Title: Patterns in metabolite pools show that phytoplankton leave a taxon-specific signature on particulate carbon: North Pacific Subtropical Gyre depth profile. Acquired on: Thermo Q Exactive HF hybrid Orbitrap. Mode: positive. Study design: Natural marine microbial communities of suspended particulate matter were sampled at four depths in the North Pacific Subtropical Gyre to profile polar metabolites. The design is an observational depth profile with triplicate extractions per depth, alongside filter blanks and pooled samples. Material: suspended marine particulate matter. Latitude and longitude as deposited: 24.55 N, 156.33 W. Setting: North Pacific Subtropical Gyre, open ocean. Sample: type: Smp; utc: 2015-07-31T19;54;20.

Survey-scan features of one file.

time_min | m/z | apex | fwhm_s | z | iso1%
7.69 | 269.117 | 8.4e4 | 2 | 2 | 29
7.69 | 289.631 | 7.3e4 | 2 | 2 | 43
7.71 | 145.035 | 2.4e5 | 436 | - | -
7.71 | 195.123 | 1.4e5 | 4 | - | -
7.71 | 227.201 | 8.1e4 | 3 | - | -
7.71 | 302.233 | 6.1e4 | 3 | - | -
7.73 | 316.227 | 7.0e4 | 3 | - | -
7.73 | 216.096 | 7.0e4 | 36 | - | -
7.74 | 195.123 | 1.4e5 | 3 | - | -
7.74 | 189.060 | 9.5e4 | 10 | - | -
7.74 | 339.069 | 8.6e4 | 5 | - | -
7.74 | 274.090 | 2.2e5 | 4 | 2 | 29
7.74 | 167.549 | 1.1e5 | 5 | 2 | 16
7.74 | 131.035 | 8.1e4 | 6 | - | -
7.74 | 382.244 | 7.5e4 | 12 | - | -
7.74 | 282.076 | 6.6e4 | 3 | - | -
7.74 | 195.050 | 6.3e4 | 5 | - | -
7.74 | 133.033 | 4.8e4 | 4 | - | -
7.75 | 294.000 | 1.6e5 | 5 | 1 | 13
7.75 | 195.550 | 1.1e5 | 5 | - | -
7.75 | 175.535 | 6.4e4 | 5 | - | -
7.75 | 370.067 | 6.4e4 | 4 | - | -
7.75 | 197.046 | 4.8e4 | 5 | - | -
7.75 | 319.054 | 1.7e5 | 5 | 1 | 11
7.75 | 180.073 | 1.4e5 | 6 | 2 | 14
7.75 | 450.249 | 1.2e5 | 3 | 1 | 29
7.75 | 433.223 | 1.1e5 | 3 | 1 | 24
7.75 | 415.212 | 6.8e4 | 2 | - | -
7.76 | 231.116 | 7.2e4 | 4 | - | -
7.76 | 192.023 | 4.6e4 | 274 | - | -
7.77 | 289.144 | 1.5e5 | 2 | 1 | 20
7.77 | 331.259 | 6.6e4 | 2 | - | -
7.78 | 195.123 | 1.5e5 | 1 | - | -
7.81 | 95.050 | 5.3e5 | 11 | - | -
7.81 | 195.123 | 1.7e5 | 3 | - | -
7.81 | 127.039 | 1.4e5 | 3 | - | -
7.81 | 183.140 | 4.7e4 | 10 | - | -
7.82 | 309.131 | 8.5e4 | 3 | - | -
7.82 | 131.035 | 6.5e4 | 2 | - | -
7.82 | 276.015 | 4.5e4 | 11 | - | -
7.82 | 141.047 | 1.5e5 | 6 | - | -
7.83 | 188.564 | 1.6e5 | 10 | - | -
7.85 | 201.185 | 2.2e5 | 5 | 1 | 13
7.85 | 94.546 | 7.9e4 | 5 | - | -
7.86 | 198.011 | 2.2e5 | 443 | - | -
7.88 | 156.991 | 5.2e5 | 12 | - | -
7.89 | 95.050 | 2.8e5 | 5 | - | -
7.89 | 103.032 | 7.5e4 | 210 | - | -
7.90 | 195.123 | 1.3e5 | 4 | - | -
7.90 | 94.546 | 8.3e4 | 4 | - | -
7.90 | 265.104 | 5.2e4 | 5 | - | -
7.91 | 433.223 | 1.1e5 | 3 | 1 | 26
7.91 | 322.243 | 8.2e4 | 4 | 1 | 25
7.91 | 299.183 | 6.9e4 | 3 | - | -
7.91 | 171.138 | 4.6e4 | 4 | - | -
7.92 | 255.159 | 3.6e5 | 2 | 1 | 13
7.92 | 300.217 | 1.0e5 | 3 | - | -
7.92 | 183.175 | 9.9e4 | 10 | - | -
7.92 | 272.186 | 7.9e4 | 3 | - | -
7.92 | 375.291 | 7.8e4 | 3 | 1 | 21
7.92 | 131.035 | 7.6e4 | 5 | - | -
7.92 | 179.107 | 4.7e4 | 39 | - | -
7.92 | 340.253 | 4.8e4 | 4 | - | -
7.94 | 180.175 | 6.5e4 | 3 | - | -
7.94 | 289.249 | 4.1e5 | 3 | 1 | 17
7.94 | 266.173 | 2.5e5 | 3 | 1 | 13
7.94 | 250.199 | 1.4e5 | 3 | - | -
7.94 | 131.035 | 7.4e4 | 2 | - | -
7.95 | 470.333 | 9.6e4 | 7 | 1 | 26
7.95 | 245.175 | 4.7e4 | 3 | - | -
7.97 | 319.139 | 5.3e4 | 3 | - | -
7.98 | 196.597 | 5.3e4 | 2 | - | -
7.98 | 341.121 | 5.3e4 | 3 | - | -
7.98 | 349.201 | 4.5e4 | 5 | - | -
7.98 | 269.147 | 5.4e4 | 3 | - | -
7.99 | 140.021 | 2.0e5 | 392 | - | -
7.99 | 109.524 | 6.5e4 | 4 | - | -
7.99 | 311.186 | 4.8e4 | 2 | - | -
7.99 | 156.991 | 4.8e5 | 4 | - | -
8.01 | 190.050 | 7.6e5 | 2 | 1 | 8
8.01 | 127.039 | 3.7e5 | 1 | - | -
8.01 | 195.123 | 2.1e5 | 8 | - | -
8.01 | 141.047 | 1.9e5 | 1 | - | -
8.01 | 121.029 | 8.3e4 | 3 | - | -
8.01 | 111.044 | 7.3e4 | 2 | - | -
8.01 | 209.154 | 5.1e4 | 4 | - | -
8.01 | 183.140 | 4.8e4 | 4 | - | -
8.02 | 192.565 | 1.4e5 | 3 | 2 | 16
8.02 | 188.564 | 1.4e5 | 4 | - | -
8.02 | 229.105 | 8.1e4 | 2 | - | -
8.02 | 270.131 | 7.5e4 | 3 | - | -
8.02 | 245.079 | 7.2e4 | 3 | - | -
8.02 | 227.164 | 6.6e4 | 4 | - | -
8.02 | 180.039 | 5.4e4 | 3 | - | -
8.05 | 156.991 | 4.8e5 | 2 | - | -
8.05 | 131.035 | 9.0e4 | 7 | - | -
8.06 | 188.564 | 1.6e5 | 2 | - | -
8.06 | 215.164 | 5.2e4 | 3 | - | -
8.09 | 102.536 | 7.4e5 | 473 | - | -
8.09 | 95.050 | 4.7e5 | 5 | 1 | 6
8.09 | 127.039 | 3.0e5 | 1 | - | -
8.09 | 450.249 | 2.6e5 | 3 | 1 | 28
8.09 | 195.123 | 1.8e5 | 3 | - | -
8.09 | 301.180 | 4.7e4 | 3 | - | -
8.09 | 433.223 | 4.6e5 | 3 | 1 | 27
8.09 | 297.628 | 9.9e4 | 2 | 2 | 31
8.09 | 331.191 | 9.6e4 | 3 | 1 | 25
8.09 | 305.615 | 5.4e4 | 3 | - | -
8.09 | 393.191 | 4.9e4 | 3 | - | -
8.11 | 188.564 | 1.6e5 | 2 | - | -
8.11 | 131.035 | 8.3e4 | 2 | - | -
8.11 | 216.097 | 5.7e4 | 29 | - | -
8.12 | 156.991 | 5.0e5 | 3 | - | -
8.12 | 141.047 | 1.8e5 | 2 | - | -
8.13 | 347.149 | 5.2e4 | 2 | - | -
8.14 | 102.533 | 1.3e5 | 354 | - | -
8.14 | 195.123 | 1.8e5 | 2 | - | -
8.14 | 201.185 | 9.6e4 | 4 | - | -
8.15 | 123.545 | 7.5e4 | 291 | - | -
8.16 | 183.175 | 6.8e4 | 9 | - | -
8.16 | 131.035 | 7.6e4 | 4 | - | -
8.18 | 156.991 | 5.1e5 | 6 | - | -
8.18 | 94.547 | 5.8e4 | 4 | - | -
8.19 | 181.048 | 8.6e4 | 329 | - | -
8.21 | 255.159 | 5.5e4 | 3 | - | -
8.22 | 225.196 | 4.5e5 | 19 | - | -
8.22 | 95.050 | 3.2e5 | 10 | 1 | 5
8.23 | 127.039 | 7.0e5 | 1 | - | -
8.23 | 141.047 | 2.1e5 | 4 | - | -
8.23 | 195.123 | 1.8e5 | 4 | 1 | 11
8.23 | 111.044 | 1.3e5 | 2 | - | -
8.23 | 126.055 | 1.2e5 | 1 | - | -
8.23 | 99.045 | 1.1e5 | 2 | - | -
8.23 | 347.186 | 1.1e5 | 3 | 1 | 23
8.23 | 417.228 | 8.6e4 | 2 | 1 | 23
8.23 | 145.050 | 6.3e4 | 1 | - | -
8.23 | 96.045 | 5.9e4 | 4 | - | -
8.23 | 110.060 | 5.2e4 | 2 | - | -
8.23 | 277.107 | 4.6e4 | 2 | - | -
8.24 | 226.200 | 6.2e4 | 19 | - | -
8.24 | 223.163 | 2.1e5 | 20 | - | -
8.24 | 116.053 | 1.3e5 | 5 | - | -
8.26 | 260.555 | 5.1e4 | 2 | - | -
8.26 | 195.123 | 1.5e5 | 2 | - | -
8.26 | 340.090 | 5.0e4 | 47 | - | -
8.27 | 156.991 | 4.7e5 | 2 | - | -
8.28 | 281.117 | 7.1e4 | 3 | - | -
8.28 | 111.024 | 4.6e4 | 42 | - | -
8.29 | 127.039 | 2.3e5 | 1 | - | -
8.30 | 94.546 | 8.5e4 | 7 | - | -
8.30 | 277.180 | 5.0e4 | 3 | - | -
8.32 | 131.035 | 8.1e4 | 3 | - | -
8.32 | 94.547 | 6.2e4 | 7 | - | -
8.34 | 156.991 | 4.8e5 | 6 | - | -
8.35 | 195.123 | 1.3e5 | 4 | - | -
8.36 | 203.201 | 1.9e5 | 3 | 1 | 12
8.37 | 108.023 | 1.1e5 | 324 | - | -
8.38 | 195.123 | 1.2e5 | 2 | - | -
8.39 | 344.259 | 5.3e4 | 3 | - | -
8.42 | 195.123 | 1.1e5 | 2 | - | -
8.42 | 156.991 | 4.6e5 | 3 | - | -
8.42 | 315.159 | 2.8e5 | 2 | 1 | 20
8.43 | 238.597 | 8.1e4 | 2 | - | -
8.43 | 209.060 | 4.7e4 | 3 | - | -
8.44 | 129.128 | 3.0e5 | 3 | 1 | 8
8.44 | 111.117 | 1.3e5 | 4 | - | -
8.44 | 273.254 | 1.2e5 | 8 | 1 | 19
8.44 | 189.607 | 6.9e4 | 3 | - | -
8.44 | 250.178 | 1.1e5 | 7 | - | -
8.44 | 109.524 | 6.0e4 | 2 | - | -
8.44 | 217.180 | 5.1e4 | 4 | - | -
8.45 | 156.991 | 4.5e5 | 4 | - | -
8.45 | 188.564 | 1.6e5 | 15 | - | -
8.45 | 131.035 | 9.9e4 | 11 | - | -
8.45 | 216.096 | 5.0e4 | 10 | - | -
8.45 | 141.047 | 1.3e5 | 2 | - | -
8.45 | 195.123 | 1.3e5 | 5 | - | -
8.45 | 234.204 | 5.4e4 | 6 | - | -
8.48 | 188.564 | 1.4e5 | 7 | - | -
8.51 | 316.249 | 9.4e4 | 2 | - | -
8.52 | 351.217 | 5.0e4 | 4 | - | -
8.52 | 213.196 | 1.1e5 | 2 | - | -
8.53 | 111.044 | 4.2e5 | 1 | - | -
8.53 | 95.050 | 3.7e5 | 15 | - | -
8.53 | 195.123 | 1.8e5 | 4 | - | -
8.53 | 99.045 | 1.1e5 | 1 | - | -
8.53 | 126.055 | 7.9e4 | 1 | - | -
8.53 | 113.024 | 5.8e4 | 1 | - | -
8.54 | 141.047 | 2.1e5 | 2 | - | -
8.55 | 209.190 | 1.4e5 | 4 | - | -
8.55 | 440.286 | 1.2e5 | 4 | 1 | 26
8.55 | 269.211 | 5.4e4 | 8 | - | -
8.55 | 258.207 | 4.5e4 | 2 | - | -
8.56 | 156.991 | 4.5e5 | 6 | - | -
8.56 | 349.195 | 7.4e4 | 4 | 1 | 24
8.56 | 189.607 | 6.4e4 | 3 | - | -
8.56 | 276.015 | 4.9e4 | 7 | - | -
8.57 | 111.117 | 1.4e5 | 4 | - | -
8.57 | 217.180 | 1.1e5 | 4 | - | -
8.57 | 131.035 | 9.5e4 | 4 | - | -
